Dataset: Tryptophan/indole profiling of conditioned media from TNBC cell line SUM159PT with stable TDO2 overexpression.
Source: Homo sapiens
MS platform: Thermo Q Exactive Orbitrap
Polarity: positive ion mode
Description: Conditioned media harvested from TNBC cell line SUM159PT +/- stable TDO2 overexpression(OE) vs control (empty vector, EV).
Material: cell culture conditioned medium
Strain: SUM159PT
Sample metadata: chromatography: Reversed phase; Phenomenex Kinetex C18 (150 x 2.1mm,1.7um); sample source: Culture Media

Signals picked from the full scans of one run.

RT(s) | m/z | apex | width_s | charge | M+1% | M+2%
38 | 164.128 | 3.3e5 | 3 | - | - | -
38 | 496.915 | 3.2e5 | 2 | - | - | -
38 | 463.132 | 3.1e5 | 3 | - | - | -
38 | 313.017 | 3.1e5 | 2 | - | - | -
38 | 579.126 | 2.9e5 | 2 | - | - | -
38 | 438.957 | 2.8e5 | 2 | - | - | -
38 | 388.711 | 2.8e5 | 1 | - | - | -
38 | 338.806 | 2.8e5 | 2 | - | - | -
38 | 151.048 | 2.7e5 | 4 | - | - | -
38 | 380.998 | 2.7e5 | 2 | - | - | -
38 | 726.753 | 2.7e5 | 1 | - | - | -
38 | 632.818 | 2.7e5 | 1 | - | - | -
38 | 330.753 | 2.7e5 | 1 | - | - | -
38 | 414.960 | 2.6e5 | 2 | - | - | -
38 | 160.034 | 2.4e5 | 5 | - | - | -
38 | 122.027 | 2.3e5 | 4 | - | - | -
38 | 634.815 | 2.3e5 | 2 | - | - | -
38 | 737.284 | 2.3e5 | 1 | - | - | -
38 | 340.802 | 2.2e5 | 2 | - | - | -
38 | 637.085 | 2.0e5 | 2 | - | - | -
38 | 121.974 | 2.0e5 | 2 | - | - | -
38 | 241.030 | 2.0e5 | 2 | - | - | -
38 | 416.957 | 2.0e5 | 2 | - | - | -
38 | 515.139 | 2.0e5 | 2 | - | - | -
38 | 392.978 | 2.0e5 | 1 | - | - | -
38 | 748.735 | 2.0e5 | 1 | - | - | -
38 | 212.839 | 1.9e5 | 2 | - | - | -
38 | 306.957 | 1.9e5 | 2 | - | - | -
38 | 214.836 | 1.9e5 | 2 | - | - | -
38 | 557.144 | 1.8e5 | 1 | - | - | -
38 | 639.082 | 1.7e5 | 1 | - | - | -
38 | 520.942 | 1.7e5 | 2 | - | - | -
38 | 474.916 | 1.6e5 | 2 | - | - | -
38 | 329.923 | 1.6e5 | 2 | - | - | -
38 | 462.983 | 1.6e5 | 2 | - | - | -
38 | 754.998 | 1.5e5 | 2 | - | - | -
38 | 451.120 | 1.5e5 | 2 | - | - | -
38 | 429.138 | 1.5e5 | 2 | - | - | -
38 | 129.066 | 1.5e5 | 5 | - | - | -
38 | 308.954 | 1.5e5 | 2 | - | - | -
38 | 719.022 | 1.4e5 | 1 | - | - | -
38 | 430.932 | 1.4e5 | 1 | - | - | -
38 | 603.105 | 1.4e5 | 2 | - | - | -
38 | 552.800 | 1.2e5 | 2 | - | - | -
38 | 257.949 | 1.2e5 | 2 | - | - | -
38 | 472.919 | 1.2e5 | 2 | - | - | -
38 | 578.901 | 1.1e5 | 2 | - | - | -
38 | 663.108 | 1.1e5 | 2 | - | - | -
38 | 250.995 | 8.6e4 | 2 | - | - | -
39 | 494.918 | 5.6e5 | 2 | - | - | -
39 | 490.651 | 5.5e5 | 1 | - | - | -
39 | 134.117 | 5.5e5 | 3 | - | - | -
39 | 164.029 | 5.5e5 | 4 | - | - | -
39 | 265.111 | 5.1e5 | 2 | - | - | -
39 | 320.966 | 5.0e5 | 3 | - | - | -
39 | 376.732 | 4.9e5 | 1 | - | - | -
39 | 260.814 | 4.9e5 | 2 | - | - | -
39 | 488.654 | 4.7e5 | 1 | - | - | -
39 | 84.044 | 4.5e5 | 4 | - | - | -
39 | 272.794 | 4.4e5 | 2 | - | - | -
39 | 434.690 | 4.4e5 | 1 | - | - | -
39 | 441.151 | 4.3e5 | 1 | - | - | -
39 | 428.699 | 4.0e5 | 1 | - | - | -
39 | 271.964 | 4.0e5 | 3 | - | - | -
39 | 460.986 | 3.9e5 | 3 | - | - | -
39 | 258.110 | 3.9e5 | 3 | - | - | -
39 | 376.928 | 3.9e5 | 2 | - | - | -
39 | 378.925 | 3.6e5 | 2 | - | - | -
39 | 270.797 | 3.5e5 | 1 | - | - | -
39 | 728.750 | 3.3e5 | 1 | - | - | -
39 | 548.609 | 3.2e5 | 1 | - | - | -
39 | 494.842 | 2.9e5 | 2 | - | - | -
39 | 248.999 | 2.5e5 | 3 | - | - | -
39 | 132.066 | 2.4e5 | 2 | - | - | -
39 | 390.708 | 2.4e5 | 1 | - | - | -
39 | 518.945 | 2.2e5 | 3 | - | - | -
39 | 398.761 | 1.7e5 | 2 | - | - | -
39 | 496.839 | 1.6e5 | 2 | - | - | -
39 | 456.719 | 1.5e5 | 1 | - | - | -
39 | 318.820 | 1.5e5 | 2 | - | - | -
39 | 273.961 | 1.4e5 | 3 | - | - | -
39 | 407.157 | 1.4e5 | 2 | - | - | -
39 | 509.079 | 1.2e5 | 2 | - | - | -
39 | 396.764 | 1.2e5 | 2 | - | - | -
39 | 380.922 | 1.2e5 | 2 | - | - | -
39 | 474.086 | 1.2e5 | 3 | - | - | -
39 | 129.102 | 1.1e5 | 3 | - | - | -
39 | 366.912 | 1.0e5 | 1 | - | - | -
39 | 376.779 | 9.3e4 | 1 | - | - | -
39 | 150.112 | 9.1e4 | 2 | - | - | -
39 | 383.115 | 5.9e5 | 3 | - | - | -
39 | 258.865 | 3.0e5 | 3 | - | - | -
39 | 342.205 | 2.4e5 | 2 | - | - | -
39 | 152.032 | 2.2e5 | 4 | - | - | -
39 | 260.862 | 1.8e5 | 3 | - | - | -
39 | 483.019 | 1.6e5 | 2 | - | - | -
39 | 452.104 | 1.5e5 | 2 | - | - | -
39 | 249.982 | 1.4e5 | 2 | - | - | -
39 | 243.183 | 1.4e5 | 1 | - | - | -
39 | 298.179 | 1.1e5 | 2 | - | - | -
